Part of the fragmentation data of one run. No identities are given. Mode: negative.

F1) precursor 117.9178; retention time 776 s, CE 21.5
59.9732 | 1
65.8848 | 2
99.9244 | 100
100.9244 | 15
101.9226 | 7
117.9178 | 40

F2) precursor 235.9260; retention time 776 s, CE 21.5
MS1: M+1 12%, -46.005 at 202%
91.9298 | 25
103.9190 | 38
145.9298 | 12
174.0086 | 27
176.0243 | 100
178.0397 | 100
203.9423 | 16

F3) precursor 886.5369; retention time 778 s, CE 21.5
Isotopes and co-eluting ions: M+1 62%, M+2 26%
100.9323 | 16
115.9195 | 44
158.9745 | 100
183.8509 | 2
189.0772 | 2
275.8849 | 2
280.7532 | 2
476.2749 | 2
578.2074 | 2
579.2100 | 3
773.6655 | 2
794.4186 | 2
873.6248 | 2

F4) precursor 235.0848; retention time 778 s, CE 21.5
71.0063 | 100
90.9322 | 55
102.9321 | 25
103.9185 | 27
106.9269 | 31
145.0157 | 86
146.9586 | 73
176.0247 | 25

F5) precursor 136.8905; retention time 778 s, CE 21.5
51.2243 | 2
71.1967 | 3
71.2024 | 6
71.2059 | 4
75.2591 | 2
93.0331 | 15
104.2673 | 2
136.8905 | 100

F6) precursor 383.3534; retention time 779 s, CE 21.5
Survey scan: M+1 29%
383.2619 | 11
383.3532 | 100
383.4550 | 1

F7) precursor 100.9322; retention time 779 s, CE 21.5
99.9244 | 35
100.9246 | 35
100.9322 | 100
101.0228 | 1

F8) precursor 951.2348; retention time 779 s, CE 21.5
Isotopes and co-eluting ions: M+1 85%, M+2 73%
74.9892 | 4
91.0206 | 81
92.9998 | 3
149.0084 | 4
165.0399 | 100
223.0280 | 44
239.0595 | 34
297.0477 | 14
313.0793 | 7
315.0571 | 1

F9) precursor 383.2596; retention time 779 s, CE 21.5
383.2612 | 14
383.3534 | 100
383.4553 | 1

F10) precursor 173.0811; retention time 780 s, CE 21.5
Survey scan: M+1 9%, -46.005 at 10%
59.0122 | 7
71.0562 | 15
99.9244 | 6
111.0802 | 64
115.9195 | 6
116.9270 | 8
129.0547 | 5
129.0909 | 5
145.0860 | 3
153.1935 | 3
173.0811 | 100

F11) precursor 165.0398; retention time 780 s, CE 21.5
61.0935 | 7
70.8962 | 46
72.9367 | 7
109.9480 | 6
121.0283 | 34
149.0085 | 100
165.0407 | 60

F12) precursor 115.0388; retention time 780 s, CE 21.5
68.9942 | 24
97.9299 | 11
98.0232 | 5
99.9244 | 100

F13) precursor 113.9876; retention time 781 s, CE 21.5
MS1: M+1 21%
59.0486 | 5
68.9943 | 100
69.9976 | 97
70.9348 | 22
97.9300 | 20
113.9877 | 16

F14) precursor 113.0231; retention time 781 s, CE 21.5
59.0488 | 2
68.9943 | 100

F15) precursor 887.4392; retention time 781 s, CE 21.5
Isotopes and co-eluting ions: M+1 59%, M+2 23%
169.0551 | 6
214.0478 | 16
252.9559 | 9
270.9662 | 16
288.9778 | 6
396.1164 | 5
476.2755 | 8
533.2025 | 9
534.2009 | 6
535.2100 | 39
551.2080 | 10
578.1957 | 6
579.2018 | 100
795.4294 | 59

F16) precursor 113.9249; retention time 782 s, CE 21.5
57.0332 | 4
67.0297 | 4
68.9943 | 73
69.9976 | 65
79.0340 | 3
97.9298 | 8
113.9249 | 100

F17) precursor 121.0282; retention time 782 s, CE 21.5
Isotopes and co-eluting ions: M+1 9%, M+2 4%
50.8344 | 3
52.5615 | 2
64.9484 | 3
70.4037 | 19
70.5056 | 3
82.5239 | 2
94.0284 | 4
102.5008 | 2
119.1967 | 2
119.2631 | 2
121.0282 | 100

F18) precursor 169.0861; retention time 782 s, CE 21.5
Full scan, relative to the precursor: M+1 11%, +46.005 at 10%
71.0487 | 10
125.0594 | 4
125.0960 | 100
141.0912 | 3
142.8650 | 3
169.0861 | 37

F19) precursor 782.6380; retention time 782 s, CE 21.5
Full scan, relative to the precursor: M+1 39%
70.8974 | 4
168.0423 | 2
722.6168 | 100

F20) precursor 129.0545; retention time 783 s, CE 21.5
85.0280 | 100
99.9242 | 53
101.0228 | 28
129.0542 | 45

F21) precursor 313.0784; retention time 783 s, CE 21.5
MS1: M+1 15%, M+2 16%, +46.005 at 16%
53.0317 | 6
75.0073 | 100
86.0663 | 6
91.0205 | 62
168.0749 | 6
235.8551 | 6
255.2332 | 12

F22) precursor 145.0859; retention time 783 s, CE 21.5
69.8895 | 14
83.0487 | 9
99.0799 | 4
99.9243 | 5
100.9322 | 37
101.0593 | 9
101.9323 | 4
115.9194 | 100
116.9194 | 11
116.9272 | 5
145.0857 | 6

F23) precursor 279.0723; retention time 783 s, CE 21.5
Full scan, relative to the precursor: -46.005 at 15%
99.0074 | 32
129.0180 | 100
145.0134 | 27
194.8960 | 26

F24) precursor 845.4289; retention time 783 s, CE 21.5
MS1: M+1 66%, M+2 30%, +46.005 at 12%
62.0381 | 2
76.9926 | 2
93.9396 | 6
172.9536 | 2
236.9261 | 4
370.9336 | 2
459.7550 | 2
754.3907 | 4
797.4145 | 3
827.4153 | 11
845.4279 | 100

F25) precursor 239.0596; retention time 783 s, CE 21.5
135.9205 | 12
143.1512 | 10
154.0616 | 12
195.1384 | 100
223.0275 | 92

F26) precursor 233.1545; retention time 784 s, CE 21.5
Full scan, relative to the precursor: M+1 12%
70.6337 | 1
97.2664 | 3
127.4827 | 1
188.9427 | 2
219.2603 | 1
233.1542 | 100

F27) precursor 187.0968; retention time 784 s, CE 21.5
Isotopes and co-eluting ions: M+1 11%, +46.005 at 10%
59.0123 | 2
125.0599 | 2
125.0959 | 48
126.1000 | 3
141.0201 | 2
142.8970 | 7
143.1065 | 3
143.8976 | 7
158.8919 | 10
159.8925 | 13
187.0968 | 100

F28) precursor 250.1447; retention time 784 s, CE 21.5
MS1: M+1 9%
72.0931 | 2
103.9187 | 4
124.0678 | 2
198.9371 | 2
250.1448 | 100

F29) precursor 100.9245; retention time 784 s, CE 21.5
99.9244 | 30
100.9246 | 33
100.9322 | 100
100.9604 | 1
101.0232 | 1

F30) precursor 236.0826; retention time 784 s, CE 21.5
69.0449 | 100
91.9300 | 6
103.9187 | 9
174.0085 | 8
175.7905 | 4
176.0243 | 25
178.0404 | 42
190.9277 | 4
228.9583 | 4
236.0835 | 7

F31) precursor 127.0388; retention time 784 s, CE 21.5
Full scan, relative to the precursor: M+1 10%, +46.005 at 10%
83.0488 | 100
112.9460 | 24
127.0388 | 43

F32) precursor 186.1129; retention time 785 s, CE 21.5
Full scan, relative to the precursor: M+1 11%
81.0238 | 2
84.9024 | 3
115.1428 | 2
125.0959 | 64
142.8973 | 11
158.8919 | 15
186.1128 | 100

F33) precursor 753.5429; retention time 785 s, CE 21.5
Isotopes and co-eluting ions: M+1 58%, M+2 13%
74.0581 | 6
78.9573 | 5
107.9580 | 4
152.9946 | 5
194.9525 | 4
241.2161 | 17
288.2931 | 11
377.2107 | 57
395.2203 | 21
424.2853 | 19
442.2980 | 4
665.9047 | 4
666.5100 | 100
753.5438 | 29

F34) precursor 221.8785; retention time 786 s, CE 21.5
69.0043 | 100
75.1069 | 4
84.0406 | 4
91.9297 | 7
145.8982 | 6
160.8853 | 18
161.8941 | 22
162.8927 | 12
165.2061 | 4
176.0239 | 13
178.0404 | 4
189.8882 | 35
190.8877 | 16
216.9906 | 4

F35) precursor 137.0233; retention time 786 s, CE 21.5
74.9026 | 16
93.0333 | 100
137.0237 | 87

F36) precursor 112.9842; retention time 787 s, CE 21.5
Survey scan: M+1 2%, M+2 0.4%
59.0487 | 2
68.9943 | 100
71.0569 | 1
112.9842 | 10

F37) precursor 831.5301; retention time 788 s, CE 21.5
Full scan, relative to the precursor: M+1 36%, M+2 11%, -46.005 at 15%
115.0905 | 2
201.7901 | 2
282.1522 | 2
291.3434 | 2
357.3716 | 2
438.4651 | 2
453.8766 | 2
831.5307 | 100

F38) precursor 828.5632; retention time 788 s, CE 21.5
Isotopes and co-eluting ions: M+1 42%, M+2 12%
71.0892 | 1
71.0935 | 2
92.0654 | 6
112.9842 | 7
223.0013 | 1
241.0122 | 5
241.2168 | 3
288.2924 | 1
377.2091 | 5
424.2792 | 1
539.2645 | 4
557.2686 | 1
768.5486 | 2
828.5628 | 100

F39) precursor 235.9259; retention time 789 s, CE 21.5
69.9336 | 33
69.9379 | 96
91.9299 | 31
103.9190 | 28
107.9246 | 15
174.0087 | 33
176.0245 | 96
178.0401 | 100

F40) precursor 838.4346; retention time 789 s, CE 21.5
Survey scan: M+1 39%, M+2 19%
74.0191 | 5
96.9593 | 7
141.9593 | 7
153.1954 | 5
171.2090 | 6
216.9590 | 6
279.2333 | 9
540.1844 | 8
547.0773 | 6
736.5023 | 7
778.3875 | 32
820.4244 | 19
838.4311 | 100

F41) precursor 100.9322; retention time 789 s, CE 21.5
93.9420 | 1
100.9322 | 100

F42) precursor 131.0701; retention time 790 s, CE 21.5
56.0439 | 15
85.0645 | 27
87.0437 | 91
99.9245 | 35
107.9574 | 13
113.9247 | 100
131.0702 | 52

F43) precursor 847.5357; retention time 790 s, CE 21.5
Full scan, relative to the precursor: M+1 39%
169.8570 | 1
241.0121 | 5
279.2334 | 3
360.7542 | 1
405.2430 | 4
542.4663 | 1
567.2971 | 4
640.2276 | 1
794.8274 | 2
829.4262 | 2
847.5402 | 100

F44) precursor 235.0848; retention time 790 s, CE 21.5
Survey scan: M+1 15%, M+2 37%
73.0581 | 32
74.0704 | 33
90.9322 | 72
102.9320 | 40
103.9187 | 59
106.9272 | 39
145.0154 | 92
146.9587 | 100
173.0111 | 44
176.0247 | 39

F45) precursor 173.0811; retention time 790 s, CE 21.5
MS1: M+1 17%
56.0525 | 4
59.0123 | 7
99.9243 | 5
111.0801 | 55
116.9274 | 3
121.0361 | 3
127.1117 | 4
129.0906 | 5
145.0858 | 3
173.0810 | 100

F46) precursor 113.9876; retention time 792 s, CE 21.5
53.0379 | 5
68.9943 | 100
69.9976 | 87
70.0284 | 5
97.9300 | 24
111.1146 | 6
113.9876 | 16

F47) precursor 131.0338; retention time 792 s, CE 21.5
64.0902 | 15
85.0647 | 43
87.0437 | 91
94.0312 | 17
99.9239 | 22
113.9251 | 100
131.0335 | 58

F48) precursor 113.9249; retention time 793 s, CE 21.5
63.9217 | 2
68.9943 | 60
69.9976 | 51
85.9615 | 2
97.9300 | 12
113.9249 | 100

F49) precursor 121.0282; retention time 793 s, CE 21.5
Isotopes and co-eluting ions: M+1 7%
64.5022 | 3
70.9307 | 6
70.9349 | 10
73.1599 | 3
77.7263 | 3
108.4096 | 3
118.7603 | 3
121.0282 | 100

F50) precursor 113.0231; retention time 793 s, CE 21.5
59.0488 | 1
68.9943 | 100

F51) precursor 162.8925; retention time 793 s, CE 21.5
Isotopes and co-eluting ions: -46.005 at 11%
58.8875 | 3
119.0488 | 7
162.8926 | 100

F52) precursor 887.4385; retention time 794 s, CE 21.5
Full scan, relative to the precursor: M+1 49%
158.9747 | 9
196.0370 | 13
214.0481 | 15
270.9653 | 10
299.9870 | 9
349.9704 | 9
467.5326 | 10
470.3951 | 9
492.0172 | 8
533.1984 | 10
535.2127 | 39
579.2034 | 100
689.7079 | 8
795.4232 | 43

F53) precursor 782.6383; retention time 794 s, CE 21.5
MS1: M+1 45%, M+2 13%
168.0426 | 1
722.6171 | 100

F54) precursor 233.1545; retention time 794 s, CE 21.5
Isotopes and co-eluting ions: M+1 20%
70.8945 | 2
70.8987 | 4
74.0696 | 1
83.0487 | 1
153.9633 | 1
188.9411 | 2
201.0384 | 1
233.1541 | 100

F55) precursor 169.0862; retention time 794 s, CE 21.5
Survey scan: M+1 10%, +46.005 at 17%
71.0487 | 7
97.0646 | 5
98.9389 | 3
104.0961 | 3
118.9770 | 3
123.0803 | 4
125.0596 | 8
125.0959 | 100
126.0994 | 3
169.0860 | 38

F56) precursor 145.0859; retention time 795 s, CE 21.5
67.9727 | 1
83.0487 | 7
99.0801 | 3
99.9243 | 4
100.9322 | 45
101.0595 | 7
101.9325 | 4
115.9194 | 100
116.9195 | 11
116.9273 | 4
132.9222 | 1
145.0857 | 5

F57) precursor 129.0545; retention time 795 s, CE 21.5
63.0634 | 7
69.0017 | 100
69.0059 | 60
85.0281 | 22
101.0230 | 6
108.9363 | 6
129.0546 | 10

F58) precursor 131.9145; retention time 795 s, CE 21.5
50.6825 | 2
51.7192 | 1
51.7756 | 1
54.1129 | 1
66.1900 | 1
70.5343 | 9
70.5385 | 4
99.9241 | 6
100.9322 | 5
115.9194 | 100
122.5838 | 1

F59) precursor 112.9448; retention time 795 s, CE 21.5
59.0488 | 2
68.9943 | 100

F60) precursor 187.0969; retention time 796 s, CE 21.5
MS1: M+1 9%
99.9244 | 3
125.0960 | 49
125.8823 | 2
126.0994 | 3
142.8969 | 7
143.8980 | 10
158.8925 | 11
159.8928 | 15
169.0854 | 3
187.0970 | 100

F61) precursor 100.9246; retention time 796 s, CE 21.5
57.0330 | 3
100.9246 | 100

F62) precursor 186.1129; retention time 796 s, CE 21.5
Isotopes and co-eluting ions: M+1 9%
70.0720 | 28
125.0959 | 57
142.8968 | 8
158.8923 | 14
186.1127 | 100

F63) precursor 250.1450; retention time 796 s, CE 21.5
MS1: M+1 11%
66.9246 | 2
69.0868 | 2
103.9187 | 4
134.0763 | 2
149.1672 | 2
197.9196 | 2
204.9801 | 2
250.1447 | 100

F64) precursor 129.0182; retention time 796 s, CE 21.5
61.9229 | 25
85.0281 | 100
99.9245 | 49
129.0181 | 67

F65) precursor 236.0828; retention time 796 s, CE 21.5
91.9300 | 21
103.9188 | 25
123.0981 | 7
133.1644 | 8
168.1122 | 8
174.0091 | 26
176.0243 | 70
178.0401 | 100
190.9284 | 10
206.9298 | 8
219.0227 | 10
219.0417 | 18
236.0829 | 19

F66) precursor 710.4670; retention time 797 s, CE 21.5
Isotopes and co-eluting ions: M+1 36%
56.0106 | 3
82.9335 | 4
87.0776 | 4
100.9322 | 17
100.9381 | 5
115.9195 | 43
139.9921 | 4
156.9805 | 8
158.9746 | 100
467.0197 | 4
515.8791 | 4

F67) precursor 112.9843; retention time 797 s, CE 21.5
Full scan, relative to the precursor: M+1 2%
59.0486 | 1
68.9943 | 100
112.9843 | 9

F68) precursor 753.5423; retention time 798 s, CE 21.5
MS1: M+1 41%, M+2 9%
69.0031 | 8
69.0073 | 3
74.0542 | 1
74.0588 | 5
78.9576 | 7
152.9948 | 10
241.2170 | 18
288.2924 | 11
377.2101 | 60
395.2203 | 16
424.2851 | 15
442.2935 | 2
666.5101 | 100
753.5412 | 30

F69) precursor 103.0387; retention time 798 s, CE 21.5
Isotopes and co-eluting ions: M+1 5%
57.0331 | 100
59.0487 | 20
100.9242 | 21
103.0385 | 37

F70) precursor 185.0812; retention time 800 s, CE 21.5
97.0650 | 8
123.0802 | 9
125.0960 | 28
140.8989 | 58
141.0910 | 100
156.8940 | 91
185.0811 | 62

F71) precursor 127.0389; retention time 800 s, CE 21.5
54.4116 | 32
71.1974 | 100
71.2022 | 96
71.2055 | 70
78.2212 | 32
78.9100 | 33
83.0488 | 81
127.0388 | 75

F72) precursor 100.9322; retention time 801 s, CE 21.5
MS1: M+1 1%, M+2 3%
89.0884 | 1
100.9322 | 100

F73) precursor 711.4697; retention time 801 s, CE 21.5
100.9322 | 17
115.9192 | 52
116.9196 | 8
158.9745 | 100
159.9754 | 36
332.8570 | 8
346.7303 | 8
398.4890 | 7
549.5076 | 11

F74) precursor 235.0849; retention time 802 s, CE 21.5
70.9290 | 20
80.9376 | 20
89.9243 | 31
90.0188 | 23
90.9319 | 79
102.9319 | 26
103.9186 | 31
128.9840 | 37
134.1417 | 23
145.0158 | 100
146.9586 | 56
173.0108 | 47
178.0397 | 33

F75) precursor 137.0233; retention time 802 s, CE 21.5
52.9172 | 14
93.0332 | 100
108.0201 | 25
137.0231 | 81

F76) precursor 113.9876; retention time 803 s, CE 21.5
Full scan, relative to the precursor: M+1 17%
59.0487 | 3
68.9943 | 100
69.9976 | 85
97.9298 | 16
113.9877 | 14

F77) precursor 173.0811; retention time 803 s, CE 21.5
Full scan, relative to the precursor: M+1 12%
55.0806 | 3
59.0123 | 8
99.9242 | 8
100.9324 | 4
111.0802 | 58
115.9192 | 9
116.9273 | 9
127.1118 | 3
129.0904 | 4
145.0854 | 5
173.0811 | 100

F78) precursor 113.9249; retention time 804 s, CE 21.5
59.0487 | 4
68.9943 | 100
69.9976 | 78
97.9299 | 9
113.9249 | 95

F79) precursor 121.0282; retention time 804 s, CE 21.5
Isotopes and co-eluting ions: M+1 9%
75.9262 | 2
94.0284 | 4
121.0283 | 100

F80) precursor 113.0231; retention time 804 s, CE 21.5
59.0487 | 1
68.9943 | 100
70.4047 | 1

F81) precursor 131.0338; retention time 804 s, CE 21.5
85.0644 | 31
87.0437 | 100
99.9244 | 23
113.9248 | 95
131.0340 | 40

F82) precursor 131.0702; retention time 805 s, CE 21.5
54.0661 | 9
85.0642 | 33
87.0438 | 71
99.9243 | 43
113.9247 | 100
131.0701 | 48

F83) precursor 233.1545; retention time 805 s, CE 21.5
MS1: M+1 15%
83.8692 | 1
159.0649 | 1
188.9423 | 3
219.2549 | 2
233.1541 | 100

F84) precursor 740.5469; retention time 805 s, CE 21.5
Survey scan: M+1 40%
70.8938 | 1
152.9949 | 6
241.2172 | 25
277.2177 | 3
278.2212 | 4
279.2321 | 2
280.2369 | 2
281.2464 | 2
282.2521 | 1
288.2928 | 57
377.2110 | 4
451.2482 | 2
469.2577 | 3
740.5468 | 100

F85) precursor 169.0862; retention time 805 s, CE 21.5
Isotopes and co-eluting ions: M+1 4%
70.8979 | 24
71.0489 | 12
97.0645 | 11
122.9493 | 6
123.0795 | 5
125.0597 | 8
125.0960 | 100
169.0860 | 54

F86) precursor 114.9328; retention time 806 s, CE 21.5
51.9804 | 2
53.0144 | 2
68.9942 | 29
69.9357 | 2
71.0487 | 2
97.9300 | 10
99.9243 | 70
114.9327 | 100

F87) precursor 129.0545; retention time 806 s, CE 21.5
85.0280 | 100
99.9244 | 37
101.0230 | 41
129.0545 | 63

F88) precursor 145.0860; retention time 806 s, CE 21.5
83.0487 | 6
99.0800 | 2
99.9244 | 5
100.9322 | 39
101.0594 | 7
101.9321 | 5
115.9194 | 100
116.9195 | 10
116.9273 | 4
132.9223 | 1
145.0857 | 4

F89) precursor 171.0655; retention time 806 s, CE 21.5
59.0123 | 8
70.8949 | 37
79.0386 | 7
83.0487 | 9
109.0645 | 9
127.0751 | 100
127.1110 | 9
153.0913 | 8
171.0654 | 44

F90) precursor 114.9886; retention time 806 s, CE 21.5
68.9943 | 30
68.9972 | 8
68.9998 | 21
69.0040 | 53
71.0487 | 4
80.9021 | 3
97.9301 | 14
99.9244 | 100
114.9883 | 3

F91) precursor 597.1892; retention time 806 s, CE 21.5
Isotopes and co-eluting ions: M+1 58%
100.9324 | 21
112.8836 | 6
112.9842 | 16
115.9196 | 45
158.9745 | 100
169.0589 | 8
221.7611 | 7
324.2539 | 7
550.4849 | 38
551.4879 | 16

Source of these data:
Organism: Solanum lycopersicum
Acquired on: Thermo Q Exactive Plus Orbitrap
Preparation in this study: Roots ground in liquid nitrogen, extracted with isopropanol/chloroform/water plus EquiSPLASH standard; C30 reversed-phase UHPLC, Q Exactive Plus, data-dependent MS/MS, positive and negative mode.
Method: C30 reversed phase, negative mode
Extract: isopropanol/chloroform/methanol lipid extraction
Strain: Moneymaker
Treatment: hypoxia (48 h waterlogging)
Material: roots
Title: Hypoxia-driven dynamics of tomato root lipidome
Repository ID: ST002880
